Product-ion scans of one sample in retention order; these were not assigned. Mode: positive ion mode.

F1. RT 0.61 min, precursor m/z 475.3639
[475.3650:100], [376.2599:72], [100.1129:9], [302.1887:3], [293.1874:2]

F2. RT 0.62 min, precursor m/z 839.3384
[453.1685:100], [464.3687:23], [425.1386:21], [463.3646:17], [839.3423:11], [376.2612:10]

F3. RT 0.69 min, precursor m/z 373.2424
[88.1129:100], [286.1434:93], [373.2466:84], [201.0533:35], [355.2663:12], [59.0629:11], [315.1920:6], [241.1773:5], [356.1126:5], [135.0443:4], [271.9384:4], [338.2745:3], [143.0515:3], [313.0968:3], [306.2166:3], [103.1281:2], [175.0150:2], [337.2158:2], [185.1316:2], [313.1819:2], [159.1223:2]

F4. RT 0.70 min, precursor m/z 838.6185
[463.3630:100], [453.1660:67], [425.1473:4], [838.6163:4], [88.1131:2]

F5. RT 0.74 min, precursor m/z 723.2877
[337.1054:100], [723.2939:25], [409.1758:21], [438.1971:2]

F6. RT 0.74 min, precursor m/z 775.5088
[775.5054:100], [399.2451:91], [398.2405:52], [400.2472:44], [409.1771:14], [387.1912:10], [437.1992:10], [425.1511:9], [388.1915:9], [453.1673:5], [399.2915:4], [333.1375:3], [389.2283:3], [389.1989:3], [332.1328:3], [389.2688:3], [389.3028:2], [337.1051:2]

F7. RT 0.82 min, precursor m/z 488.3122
[488.3136:100], [102.1282:84], [387.1930:14], [471.3689:12], [331.1316:9], [417.3358:6], [281.2473:5], [453.3611:5], [435.3606:5], [74.0980:3], [60.0826:3], [263.2375:3], [435.3453:3], [102.0921:2], [453.3360:2], [245.2249:2], [155.1046:2], [332.1313:2]

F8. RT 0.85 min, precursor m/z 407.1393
[407.1389:100], [351.0924:16], [389.3387:16], [389.3078:5], [371.2902:3], [295.0304:3], [390.2077:3], [334.1399:3], [389.2377:2], [390.2733:2], [185.1370:2], [304.9858:2], [118.1150:2], [118.0848:2], [193.0675:1], [95.0824:1], [166.9723:1], [325.1945:1], [324.9629:1], [107.0863:1], [227.0464:1], [223.1314:1], [204.9430:1], [175.0153:1], [389.2674:1], [333.1358:1], [217.1958:1]

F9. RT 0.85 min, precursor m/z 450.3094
[409.1743:100], [450.3075:59], [405.1543:10], [404.3670:10], [414.3427:9], [59.0628:8], [390.3402:8], [432.3640:6], [349.0965:6], [390.2635:5], [372.3325:5], [432.3516:4], [393.0901:4], [337.0200:4], [74.0993:3], [133.1048:2]

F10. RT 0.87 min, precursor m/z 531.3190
[531.3194:100], [59.0626:9], [489.1186:5], [307.1863:3], [513.3544:3], [289.1766:3], [471.1872:2], [331.1309:1], [473.2631:1], [529.6513:1], [471.2406:1], [460.3917:1], [475.1504:1], [387.1921:1], [401.1787:1], [369.1403:1]

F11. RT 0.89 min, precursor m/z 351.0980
[351.0991:100], [315.2294:14], [333.2825:10], [186.9925:9], [310.2337:8], [333.2326:8], [319.2207:6], [315.2507:6], [273.1803:5], [138.1354:5], [305.2566:4], [279.1550:3], [259.0786:3], [170.1080:3], [95.0837:2], [334.2832:2], [167.1200:1], [149.0956:1], [112.8967:1]

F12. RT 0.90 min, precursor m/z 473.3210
[387.1926:100], [331.1302:85], [473.3225:15], [175.0148:15], [275.0658:5], [231.0770:4], [455.3505:3], [59.0625:3], [437.3437:2]

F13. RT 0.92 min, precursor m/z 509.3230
[509.3214:100], [393.0839:47], [449.1499:35], [491.3740:17], [492.3729:14], [473.3608:13], [431.3526:12], [337.0208:11], [438.3438:9], [474.3596:8], [455.3535:7], [403.3581:7], [230.2479:7], [456.3591:7], [344.9815:6], [231.2512:5], [378.2738:4], [414.3483:4], [389.2495:4], [491.3075:3], [223.1673:3], [427.1473:3], [321.2251:3], [291.2309:3], [474.3734:3], [259.2422:3], [339.2584:3], [449.3633:3], [249.1831:3], [413.3363:2], [449.1810:2], [227.0979:2], [473.3841:2], [349.2309:2], [337.2030:2], [161.1312:2]

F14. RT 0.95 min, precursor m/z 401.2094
[59.0623:100], [401.2101:81], [88.1125:57], [89.1159:22], [341.0925:18], [365.2998:11], [88.0794:10], [239.1297:7], [341.1174:6], [384.2513:4], [296.9600:4], [59.0896:4], [383.2928:3], [366.2669:3], [187.0586:3], [91.0526:2]

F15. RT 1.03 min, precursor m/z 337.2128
[337.2168:100], [59.0636:7], [255.1930:5], [216.9442:4], [247.1323:3], [221.0934:2], [305.2063:2], [161.0989:2], [161.1360:2], [256.9647:2], [98.9758:1], [319.2603:1], [263.2032:1]

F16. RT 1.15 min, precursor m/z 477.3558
[477.3554:100], [102.1276:14], [459.3868:9], [441.3721:7], [314.2726:3], [475.7796:3], [459.3355:3], [421.1131:3], [389.3383:2], [88.1094:2], [459.3522:1], [441.3189:1], [441.3397:1], [390.2425:1], [365.1736:1], [187.1476:1]

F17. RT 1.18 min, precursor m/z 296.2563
[149.0230:100], [296.2552:58], [205.0859:22], [279.1602:17], [279.2306:5], [121.0283:4], [57.0707:4], [240.0782:3], [278.2500:2]

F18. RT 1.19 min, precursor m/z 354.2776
[88.1124:100], [337.2283:23], [175.1382:17], [337.2713:13], [253.1481:7], [313.2053:7], [271.1602:6], [166.0805:6], [95.0870:6], [103.0739:5], [337.1844:5], [336.3272:5], [74.1028:5], [88.0779:4], [337.3076:3], [59.0615:3]

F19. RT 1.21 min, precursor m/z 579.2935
[301.1406:100], [579.2925:13], [521.3406:11], [561.4286:4]

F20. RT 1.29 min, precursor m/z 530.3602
[530.3594:100], [389.2673:48], [88.1119:33], [281.2471:29], [299.2591:11], [317.2675:11], [495.4064:7], [477.3894:6], [269.2251:6], [513.4231:6], [479.1856:5], [497.1989:5], [263.2374:5], [245.2252:4], [197.1538:3], [325.2709:3], [361.2768:3], [471.2036:2], [163.1453:2], [331.1305:2], [146.9811:2], [207.1738:2], [104.1074:2], [133.0995:2], [184.0696:2], [203.1772:2], [502.3245:2], [103.0392:2], [279.2303:2], [161.1336:2], [317.2867:2], [520.3406:1], [471.2488:1], [459.3722:1], [109.1022:1], [121.1003:1]

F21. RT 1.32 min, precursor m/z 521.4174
[184.0730:100], [503.3326:37], [185.0759:29], [104.1072:18], [124.9997:6], [105.1102:5], [86.0968:3], [519.6680:3], [338.2769:3]

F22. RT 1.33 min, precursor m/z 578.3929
[520.3383:100], [184.0721:16], [578.3889:15], [502.3294:6], [104.1067:3]

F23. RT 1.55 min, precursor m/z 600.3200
[518.3213:100], [600.3229:72], [459.2482:43], [104.1071:30], [437.2038:21], [540.3032:9], [415.2533:8], [105.1105:6], [313.2739:5], [146.9813:3], [262.0813:3], [133.0854:3], [583.4440:2], [203.0077:2], [497.2118:2]

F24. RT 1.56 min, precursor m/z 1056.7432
[518.3218:100], [1056.7456:61], [459.2485:7]

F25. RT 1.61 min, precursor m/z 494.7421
[184.0722:100], [476.3839:68], [375.1800:67], [477.3108:57], [478.3208:44], [459.3770:42], [441.3722:39], [477.3894:39], [104.1058:32], [416.3600:30], [458.3669:24], [283.2656:22], [435.1999:21], [125.0014:21], [434.3731:19], [493.1960:17], [473.2732:16], [441.3292:16], [417.3724:15], [393.1936:15], [280.2381:12], [476.2999:12], [464.2638:12], [131.0834:11], [479.3318:8], [477.2958:8], [476.3516:8], [459.4005:8], [440.3602:8], [415.3594:8], [413.3800:8], [179.1117:7], [431.3891:7], [417.3428:7], [149.0946:5], [136.9336:4]

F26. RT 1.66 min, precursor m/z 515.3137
[515.3132:100], [478.3294:14], [104.1076:13], [485.7759:6], [313.2730:4], [478.2605:3], [431.1870:3], [162.9461:3], [486.2764:2], [449.1976:2], [479.3318:2], [240.0983:2], [419.1860:2], [86.0978:2], [475.2133:2], [184.0726:1], [419.2549:1], [316.9504:1], [476.7730:1], [513.6548:1], [260.9235:1], [236.9825:1], [192.9570:1], [180.9577:1], [295.1955:1], [136.9306:1], [181.0248:1], [359.1805:1], [314.2753:1], [432.1922:1], [479.2588:1]

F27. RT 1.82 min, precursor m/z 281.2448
[151.0282:100], [150.0269:74], [149.0228:68], [281.2469:26], [263.2380:13], [151.1089:12], [69.0715:10], [121.0272:9], [207.0915:9], [245.2268:8], [81.0720:6], [161.1317:6], [137.1318:5], [163.1495:5], [123.1145:5], [121.0972:5], [177.1618:4], [97.1014:4], [122.0316:4], [165.1213:4], [95.0861:4], [189.1658:4], [83.0873:4], [272.1589:4], [167.1450:4], [58.0846:3], [133.0992:3], [207.1699:3], [107.0862:3], [193.1579:3], [119.0861:3], [123.0786:3], [67.0583:3], [109.1021:3], [240.1047:3], [127.0898:2]

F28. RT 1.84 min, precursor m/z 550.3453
[550.3506:100], [184.0728:67], [491.2357:8], [522.3567:6], [447.2453:3], [125.0005:3], [507.2525:3], [162.9540:3], [491.2542:3], [355.2124:2], [272.2579:2], [86.0986:2], [533.4219:2], [104.1077:2], [533.3812:1], [515.3682:1], [497.4530:1]

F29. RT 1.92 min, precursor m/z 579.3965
[579.4007:100], [301.1404:28], [355.2165:6], [561.4843:4], [439.7484:3], [519.2660:2], [373.2255:2], [561.3788:1], [519.3223:1], [577.5305:1], [263.1393:1], [460.2610:1], [104.1076:1], [165.1258:1], [337.2093:1], [457.1974:1], [339.1835:1], [543.4793:1], [521.3463:1]

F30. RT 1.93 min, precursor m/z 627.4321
[627.4341:100], [325.2117:45], [545.3401:13], [486.2675:7], [510.3514:5], [464.2201:5], [104.1080:3], [567.2952:3], [592.4605:3], [485.2635:2], [301.1421:2], [105.1118:1], [293.2139:1], [583.2363:1], [567.3304:1], [567.3732:1], [184.0748:1]

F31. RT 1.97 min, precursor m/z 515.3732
[515.3680:100], [247.1663:12], [456.2846:12], [265.1752:11], [273.1801:7], [291.1939:5], [235.1276:4], [498.4244:4], [160.0261:3], [462.4033:3], [237.1448:3], [513.6904:2], [321.2395:2], [480.4149:2], [104.1091:2], [492.3402:2], [486.2978:1], [86.1013:1], [83.0546:1], [459.1610:1]

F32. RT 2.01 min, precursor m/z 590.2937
[590.2971:100], [532.3358:93], [473.2618:49], [573.4535:9], [104.1074:6], [555.4424:6], [184.0708:5], [327.2901:5], [572.3704:4], [573.3970:3], [292.2246:2], [443.3287:2], [537.4272:2], [146.9816:2]

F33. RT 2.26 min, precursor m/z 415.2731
[295.1937:100], [313.2044:46], [355.2146:13], [355.2503:7], [331.2164:7], [415.2735:5], [373.2243:5]

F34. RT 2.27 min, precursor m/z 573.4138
[573.4152:100], [555.4370:15], [453.1831:14], [471.1927:7], [513.3232:6], [519.4199:4], [439.3546:3], [537.4470:3], [459.3453:3], [531.3265:2], [457.3646:2], [295.1922:1], [277.2086:1], [513.1940:1], [461.3419:1], [313.2070:1], [279.2345:1], [531.2867:1], [513.2339:1], [503.3678:1], [472.2977:1], [515.3031:1], [261.0441:1], [369.3094:1], [541.3861:1], [513.3826:1], [431.3448:1], [189.1618:1]

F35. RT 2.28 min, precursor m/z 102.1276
[102.1291:100], [60.0469:90], [60.0834:33], [58.0679:7], [74.0983:3], [72.0846:2]

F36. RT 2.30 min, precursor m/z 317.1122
[317.1159:100], [256.9644:61], [274.9745:14], [282.2454:9], [119.0838:7], [161.1342:5], [300.2592:5], [71.0902:3], [83.0886:2], [240.0911:2], [55.0568:2], [136.9214:2], [58.0660:2]

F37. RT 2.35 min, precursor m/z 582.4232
[524.3697:100], [184.0722:16], [582.4229:11], [506.3578:6], [104.1075:3]

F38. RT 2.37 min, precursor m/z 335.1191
[149.0232:100], [205.0876:6], [223.0981:5], [257.0068:5], [91.0595:5], [57.0746:4], [223.1157:4], [71.0863:4], [191.0680:3], [214.9507:3], [317.2794:3], [284.1592:3], [317.1902:2], [317.2128:2], [134.1047:2]

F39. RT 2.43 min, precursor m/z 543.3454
[543.3440:100], [506.3592:13], [104.1077:11], [513.8073:6], [506.2911:4], [341.3040:4], [459.2168:3], [507.3616:3], [514.3079:3], [240.0985:2], [477.2303:2], [447.2162:2], [503.2409:2], [162.9460:1], [334.9540:1], [447.2906:1], [541.6092:1], [460.2208:1], [184.0737:1], [86.0984:1], [376.0310:1], [373.1960:1], [504.7981:1], [504.2427:1], [484.2638:1], [323.2240:1], [316.9497:1], [341.2311:1], [403.1965:1], [443.2145:1], [346.0092:1], [524.3608:1], [105.1127:1], [342.3013:1], [471.3035:1], [163.0176:1]

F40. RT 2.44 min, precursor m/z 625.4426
[625.4474:100], [524.3707:21], [104.1078:3], [525.3698:2], [343.2026:2], [506.3011:2], [184.0710:2], [459.2222:1], [549.3712:1], [506.3551:1], [447.2172:1]

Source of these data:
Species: Homo sapiens
Preparation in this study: Serum lipid extraction.
Material: serum
Method: LC-QTOF positive mode
Clinical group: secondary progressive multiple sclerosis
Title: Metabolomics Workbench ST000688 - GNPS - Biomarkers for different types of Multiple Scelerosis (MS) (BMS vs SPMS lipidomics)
